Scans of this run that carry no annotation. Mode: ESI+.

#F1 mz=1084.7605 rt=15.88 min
INTENSE (over 50%): m/z 661.443
MODERATE (10 to 50%): m/z 643.426 1066.901
FAINT (up to 10%): m/z 496.470 592.452 615.456 625.440 633.573 662.420 679.606 901.770 919.776

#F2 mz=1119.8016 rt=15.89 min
INTENSE (over 50%): m/z 1101.855
MODERATE (10 to 50%): m/z 1083.915 1102.841
FAINT (up to 10%): m/z 691.611 763.746 778.701 810.684 825.873 927.811 955.657 1050.571 1061.921 1075.956 1076.903 1092.016 1116.201

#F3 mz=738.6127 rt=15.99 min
INTENSE (over 50%): m/z 720.629
MODERATE (10 to 50%): m/z 719.848 721.701
FAINT (up to 10%): m/z 252.223 381.272 427.201 441.301 444.450 471.300 481.368 549.422 566.564 585.376 597.760 624.474 636.765 648.682 668.525 669.697 670.489 676.741 679.400 680.576 702.703 703.633 706.711 710.547 722.726

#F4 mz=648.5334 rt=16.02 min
INTENSE (over 50%): m/z 630.572
MODERATE (10 to 50%): m/z 250.130 470.383 498.529 507.525 524.523 538.463 592.440 606.562
FAINT (up to 10%): m/z 252.122 296.217 339.353 346.315 377.340 412.381 414.435 421.370 430.383 444.409 456.353 484.342 510.404 536.496 550.669 552.527 566.544 578.508 631.581

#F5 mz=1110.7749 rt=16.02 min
INTENSE (over 50%): m/z 201.124 296.194 422.396 519.414 604.503 643.381
MODERATE (10 to 50%): m/z 116.152 173.197 178.794 215.014 224.108 278.139 312.891 410.312 416.702 503.898 605.589 637.577 778.617 992.161

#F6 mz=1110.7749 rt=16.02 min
INTENSE (over 50%): m/z 661.388
MODERATE (10 to 50%): m/z 643.386 1092.780
FAINT (up to 10%): m/z 592.314 625.514 675.466 679.394 927.689 945.754 1110.777

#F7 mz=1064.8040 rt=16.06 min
INTENSE (over 50%): m/z 627.548 641.466 1046.785
MODERATE (10 to 50%): m/z 278.090 609.556 623.407 926.773 937.236 1028.869 1047.717
FAINT (up to 10%): m/z 572.469 591.472 639.321 642.391 736.628 792.619 804.651 908.829 917.847 933.824 992.788 995.641 1005.731 1006.712 1007.429 1010.926 1032.789 1034.296

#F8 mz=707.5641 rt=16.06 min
INTENSE (over 50%): m/z 449.409 477.404
MODERATE (10 to 50%): m/z 185.165 231.170 436.414 591.544 605.561 665.581
FAINT (up to 10%): m/z 95.085 132.101 155.118 164.092 184.073 186.148 199.180 213.159 227.175 348.362 364.320 376.393 382.331 408.383 435.431 439.424 494.432 495.418 577.529 689.509

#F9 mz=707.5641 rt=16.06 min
INTENSE (over 50%): m/z 594.474 608.472
MODERATE (10 to 50%): m/z 231.117 344.272 477.441 576.496 633.595 665.637 689.627
FAINT (up to 10%): m/z 213.109 227.211 449.483 495.460 566.579 590.581 595.149 605.530 609.292 615.588 619.696 629.671 639.381 647.631 661.708 671.611 679.633 688.674 690.509

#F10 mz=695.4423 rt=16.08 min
INTENSE (over 50%): m/z 639.409 647.439
MODERATE (10 to 50%): m/z 677.568
FAINT (up to 10%): m/z 565.319 583.327 591.400 621.412 648.156 659.628 676.681

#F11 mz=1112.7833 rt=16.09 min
INTENSE (over 50%): m/z 662.429 663.445
MODERATE (10 to 50%): m/z 643.432 644.427 645.416 661.430 1094.838
FAINT (up to 10%): m/z 480.455 531.362 592.439 593.495 594.469 599.319 625.465 626.436 627.383 634.365 664.444 680.487 746.648 764.707 929.859 946.783 947.767 965.784 1068.549 1076.795 1080.853

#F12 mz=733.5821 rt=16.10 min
INTENSE (over 50%): m/z 620.591 634.553
MODERATE (10 to 50%): m/z 231.162 344.296 503.504 602.560 619.958 715.645
FAINT (up to 10%): m/z 185.164 213.136 227.142 413.420 475.470 521.463 592.599 606.544 616.574 621.204 635.446 659.625 673.691 691.655 697.649 705.660 714.678 716.694

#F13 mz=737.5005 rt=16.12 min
INTENSE (over 50%): m/z 719.624
MODERATE (10 to 50%): m/z 701.657 718.683
FAINT (up to 10%): m/z 380.390 411.391 439.425 595.553 596.604 605.513 623.650 624.633 635.567 637.701 645.878 647.577 648.678 651.571 663.647 669.560 677.683 678.790 679.642 691.682 700.765 702.617 705.616 709.702 720.631

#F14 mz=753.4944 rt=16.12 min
INTENSE (over 50%): m/z 735.674
MODERATE (10 to 50%): m/z 441.403 707.844 708.667 717.608 734.705 736.665
FAINT (up to 10%): m/z 411.407 423.424 459.471 496.418 497.523 514.478 515.493 555.653 573.735 591.537 648.773 649.793 685.488 693.321 695.581 697.443 706.844 709.679 716.641 721.741 725.772

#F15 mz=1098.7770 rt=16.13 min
INTENSE (over 50%): m/z 661.433 675.453
MODERATE (10 to 50%): m/z 643.447 657.423 1080.845
FAINT (up to 10%): m/z 592.469 606.430 625.464 629.539 639.225 662.254 676.226 679.428 689.611 693.572 737.638 766.817 820.733 838.655 898.878 915.889 933.814 951.877 1030.756 1062.928 1066.958 1070.723 1081.701

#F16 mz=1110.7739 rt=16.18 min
INTENSE (over 50%): m/z 661.418
MODERATE (10 to 50%): m/z 643.478 1052.823 1092.825
FAINT (up to 10%): m/z 512.382 592.404 625.436 628.150 629.344 647.466 679.450 927.820 945.826 1051.841

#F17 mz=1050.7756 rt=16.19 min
INTENSE (over 50%): m/z 627.474
MODERATE (10 to 50%): m/z 609.447 1032.837
FAINT (up to 10%): m/z 478.284 496.400 558.444 591.520 645.473 719.725 737.702 838.654 850.756 901.812 919.704 937.789

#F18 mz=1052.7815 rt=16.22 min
INTENSE (over 50%): m/z 628.476 629.473 1034.802
MODERATE (10 to 50%): m/z 609.487 610.467 611.425 627.465
FAINT (up to 10%): m/z 479.351 496.480 497.370 558.413 559.452 560.485 591.451 592.448 593.515 645.685 646.515 647.521 739.575 840.763 903.624 920.940 921.778 939.769 1016.797 1035.722

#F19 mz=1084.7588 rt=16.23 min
INTENSE (over 50%): m/z 647.375 661.376
MODERATE (10 to 50%): m/z 629.416 643.408 1066.752
FAINT (up to 10%): m/z 512.407 578.456 592.408 611.446 615.403 625.384 633.540 644.318 662.281 665.444 679.625 805.024 838.866 901.815 919.716 937.803 1016.793 1026.771 1040.857 1048.913 1052.842 1056.764 1067.960

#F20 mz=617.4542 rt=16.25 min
INTENSE (over 50%): m/z 549.363
MODERATE (10 to 50%): m/z 409.278 481.337 493.353 599.459
FAINT (up to 10%): m/z 291.139 353.304 359.194 425.292 477.342 479.336 531.385 533.435 547.476 550.094 561.483 581.468

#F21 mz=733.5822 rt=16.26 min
INTENSE (over 50%): m/z 620.498
MODERATE (10 to 50%): m/z 231.133 503.433 602.480 634.535 715.611
FAINT (up to 10%): m/z 213.049 227.179 344.260 475.544 521.589 592.584 616.663 621.234 633.880 659.458 665.514 673.628 675.522 691.682 697.624 705.539 714.764 716.516

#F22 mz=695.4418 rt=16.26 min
INTENSE (over 50%): m/z 639.409 647.460 677.594
MODERATE (10 to 50%): m/z 583.356 621.449 676.603
FAINT (up to 10%): m/z 293.283 311.224 367.257 385.288 395.217 423.414 439.341 548.447 565.570 603.549 627.378 635.623 637.592 640.420 649.323 653.664 658.694 659.619 660.970 663.693 667.630 678.521

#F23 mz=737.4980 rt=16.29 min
INTENSE (over 50%): m/z 582.524 719.602
MODERATE (10 to 50%): m/z 595.613 596.525 718.639
FAINT (up to 10%): m/z 227.182 255.194 256.236 380.402 411.457 439.392 556.697 557.681 564.572 574.479 575.604 606.505 623.708 624.551 669.520 679.692 691.775 700.789 701.677 702.581 705.706 709.660 720.589

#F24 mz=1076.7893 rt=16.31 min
INTENSE (over 50%): m/z 519.414 604.503 609.396
MODERATE (10 to 50%): m/z 173.128 201.123 231.169 268.202 296.197 310.212 314.207 379.232 397.242 409.282 422.398 427.291 450.395 478.299 496.310 510.330 514.320 537.422 581.404 586.493 591.385 627.407 632.500 650.501 828.617

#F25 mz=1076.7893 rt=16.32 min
INTENSE (over 50%): m/z 627.443
MODERATE (10 to 50%): m/z 609.405 1058.796
FAINT (up to 10%): m/z 478.340 496.416 558.349 591.391 628.354 645.496 745.666 763.758 846.800 927.859 945.731 963.878 1040.920 1059.916

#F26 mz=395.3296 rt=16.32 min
INTENSE (over 50%): m/z 395.333
MODERATE (10 to 50%): m/z 311.236 377.319
FAINT (up to 10%): m/z 95.085 97.101 107.085 109.101 111.116 121.101 123.116 133.101 135.116 145.101 147.117 149.132 159.116 161.132 173.132 199.148 213.163 241.195 251.179 255.210 269.189 269.226 293.226 307.241 325.252

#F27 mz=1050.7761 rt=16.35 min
INTENSE (over 50%): m/z 627.487
MODERATE (10 to 50%): m/z 609.386 1032.785
FAINT (up to 10%): m/z 478.273 496.218 558.341 591.429 628.355 645.571 820.758 850.807 901.714 919.792 937.866

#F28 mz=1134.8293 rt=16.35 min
INTENSE (over 50%): m/z 1076.828
MODERATE (10 to 50%): m/z 627.471
FAINT (up to 10%): m/z 609.535 1058.901 1077.649 1116.790

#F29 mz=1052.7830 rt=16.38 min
INTENSE (over 50%): m/z 628.450 629.445 1034.798
MODERATE (10 to 50%): m/z 609.444 610.414 611.419 627.457
FAINT (up to 10%): m/z 478.367 480.433 496.449 497.509 558.384 559.416 560.452 591.453 592.373 593.471 645.522 646.681 840.724 903.141 903.936 920.865 921.796 939.814 1008.833 1016.791 1035.670

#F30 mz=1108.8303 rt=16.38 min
INTENSE (over 50%): m/z 609.394
MODERATE (10 to 50%): m/z 101.066 206.761 228.756 408.000 446.322 493.398 610.031 627.400 675.536 835.919 836.026 881.324

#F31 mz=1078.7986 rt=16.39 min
INTENSE (over 50%): m/z 201.123 520.419 592.384 605.508 610.398 611.403
MODERATE (10 to 50%): m/z 173.128 231.170 269.192 296.195 297.201 314.206 315.209 379.232 397.240 422.401 451.397 496.311 519.412 521.423 591.383 593.394 604.501 606.511 609.397 628.413 633.499 634.503

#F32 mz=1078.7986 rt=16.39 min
INTENSE (over 50%): m/z 627.502 628.451 629.413
MODERATE (10 to 50%): m/z 609.411 610.420 611.429 1060.826
FAINT (up to 10%): m/z 479.372 496.418 497.358 558.408 559.421 560.536 591.416 592.418 593.396 630.499 645.441 646.477 647.431 765.613 929.770 947.206 947.873 965.860 1042.810 1060.159 1061.761

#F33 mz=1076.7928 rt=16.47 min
INTENSE (over 50%): m/z 519.414 609.396
MODERATE (10 to 50%): m/z 173.127 201.123 231.169 296.196 310.211 314.207 379.235 383.224 397.242 422.398 427.291 450.393 468.316 478.301 496.311 510.324 514.330 537.425 581.402 586.492 591.383 599.400 604.503 627.408 632.497
FAINT (up to 10%): m/z 227.176

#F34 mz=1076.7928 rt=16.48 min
INTENSE (over 50%): m/z 627.428
MODERATE (10 to 50%): m/z 609.417 1058.914
FAINT (up to 10%): m/z 427.238 478.371 496.463 558.520 591.494 628.635 645.502 745.769 763.599 927.796 945.806 1040.814

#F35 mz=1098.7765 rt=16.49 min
INTENSE (over 50%): m/z 661.434
MODERATE (10 to 50%): m/z 643.412 675.472 1080.851
FAINT (up to 10%): m/z 478.401 592.499 625.501 644.601 657.507 662.108 679.519 804.593 915.815 933.784 985.772 986.781 1054.839 1081.890

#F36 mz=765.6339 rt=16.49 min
INTENSE (over 50%): m/z 605.561
MODERATE (10 to 50%): m/z 376.393 435.430 436.414 623.571 723.624
FAINT (up to 10%): m/z 167.143 173.092 393.419 439.425 465.404 481.435 587.550 601.565 619.576 647.569 665.584 705.614 765.634

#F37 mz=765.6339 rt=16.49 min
INTENSE (over 50%): m/z 647.610 665.626
MODERATE (10 to 50%): m/z 605.657 629.610 723.652 747.571
FAINT (up to 10%): m/z 435.498 436.470 481.503 606.608 623.635 648.232 648.980 666.498 705.692 706.712 707.690 729.629 748.604

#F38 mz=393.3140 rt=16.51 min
INTENSE (over 50%): m/z 268.126
MODERATE (10 to 50%): m/z 267.114 269.146 309.150 335.242 375.318
FAINT (up to 10%): m/z 109.087 125.127 173.041 199.027 211.089 213.154 215.068 225.072 227.171 239.162 241.088 249.162 251.111 265.175 281.196 283.146 291.218 295.074 297.270 305.231 311.198 323.177

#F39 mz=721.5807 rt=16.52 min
INTENSE (over 50%): m/z 608.485
MODERATE (10 to 50%): m/z 245.136 590.477 703.608
FAINT (up to 10%): m/z 199.132 227.090 358.283 477.425 495.463 580.484 606.965 609.254 619.493 653.413 693.590 702.798

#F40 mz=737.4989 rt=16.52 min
INTENSE (over 50%): m/z 719.643
MODERATE (10 to 50%): m/z 380.438 582.580 679.671 701.719 718.675
FAINT (up to 10%): m/z 381.388 411.391 425.465 439.488 443.226 453.369 469.426 595.628 596.552 624.580 669.546 673.717 677.557 678.633 681.654 691.689 692.759 700.893 702.633 705.485 709.635 720.608

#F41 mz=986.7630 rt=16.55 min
INTENSE (over 50%): m/z 968.875
MODERATE (10 to 50%): m/z 967.891 969.817

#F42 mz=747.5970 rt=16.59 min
INTENSE (over 50%): m/z 634.596
MODERATE (10 to 50%): m/z 616.620 633.941
FAINT (up to 10%): m/z 199.143 227.127 245.177 358.307 475.531 503.461 521.505 606.640 615.856 629.603 635.381 645.570 705.678 711.628 719.617 728.964 729.658

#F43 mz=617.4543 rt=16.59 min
INTENSE (over 50%): m/z 549.392
MODERATE (10 to 50%): m/z 493.331 599.490
FAINT (up to 10%): m/z 291.126 353.330 359.166 409.298 415.236 425.276 477.362 479.349 481.345 531.496 533.488 547.430 550.061 557.431 561.352 571.533 581.507

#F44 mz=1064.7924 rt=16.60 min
INTENSE (over 50%): m/z 627.424 1046.839
MODERATE (10 to 50%): m/z 609.469 623.491 641.565 1047.868
FAINT (up to 10%): m/z 496.339 572.390 591.502 605.546 628.114 640.679 919.816 926.678 928.846 933.884 935.809 978.951 994.849 995.727 996.736 1006.247 1006.990 1018.907 1022.998 1028.776 1032.750 1036.893

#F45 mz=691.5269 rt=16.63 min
INTENSE (over 50%): m/z 673.581
MODERATE (10 to 50%): m/z 279.190 438.304 439.283 453.335 469.293 537.538 603.341 617.496 631.527 659.426 672.589
FAINT (up to 10%): m/z 210.946 261.224 297.194 315.227 395.251 422.376 423.345 451.265 452.312 519.515 522.539 536.582 633.480 649.675 655.593 674.636

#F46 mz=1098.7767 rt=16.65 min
INTENSE (over 50%): m/z 643.451 661.451 675.473
MODERATE (10 to 50%): m/z 657.456 1080.826
FAINT (up to 10%): m/z 510.369 544.325 592.431 606.407 625.397 629.394 639.433 647.475 662.609 676.453 679.516 693.547 737.699 820.574 838.640 884.846 915.708 933.789 951.632 985.769 1054.886 1071.085 1081.846

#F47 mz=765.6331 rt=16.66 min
INTENSE (over 50%): m/z 647.625 665.619 723.691 747.709
MODERATE (10 to 50%): m/z 605.636 629.600 661.667 679.674 705.739 746.940
FAINT (up to 10%): m/z 395.460 397.265 435.499 436.519 481.483 505.486 619.738 623.718 643.738 648.300 666.358 706.882 707.740 718.766 719.724 729.716 733.649 748.714

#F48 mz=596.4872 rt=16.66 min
INTENSE (over 50%): m/z 578.449
MODERATE (10 to 50%): m/z 579.422
FAINT (up to 10%): m/z 227.130 300.332 399.322 431.241 468.523 528.341 533.486 536.490 538.420 540.414 551.542 552.432 554.401 559.776 560.500 561.533 564.487 568.560 576.616

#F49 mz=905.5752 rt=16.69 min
INTENSE (over 50%): m/z 627.280
MODERATE (10 to 50%): m/z 567.259 626.272 905.576
FAINT (up to 10%): m/z 595.254

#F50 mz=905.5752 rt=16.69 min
INTENSE (over 50%): m/z 627.347
MODERATE (10 to 50%): m/z 567.350 626.516
FAINT (up to 10%): m/z 568.356 595.328 628.312 887.735

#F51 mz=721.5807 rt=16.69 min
INTENSE (over 50%): m/z 608.495
MODERATE (10 to 50%): m/z 245.140 590.524 703.630
FAINT (up to 10%): m/z 199.178 227.110 358.221 477.468 495.369 580.447 601.583 609.238 619.497 622.547 633.582 653.517 663.633 665.363 679.634 685.582 693.643 702.758 704.599

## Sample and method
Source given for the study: soil microbial community
Instrument: LTQ Orbitrap Velos Pro
Time: 90 min after wet-up
Method: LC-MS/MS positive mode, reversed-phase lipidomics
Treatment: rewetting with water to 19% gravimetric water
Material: arid grassland soil
Study: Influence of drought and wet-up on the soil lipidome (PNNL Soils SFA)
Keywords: soil lipidomics, drought, wet-up
MassIVE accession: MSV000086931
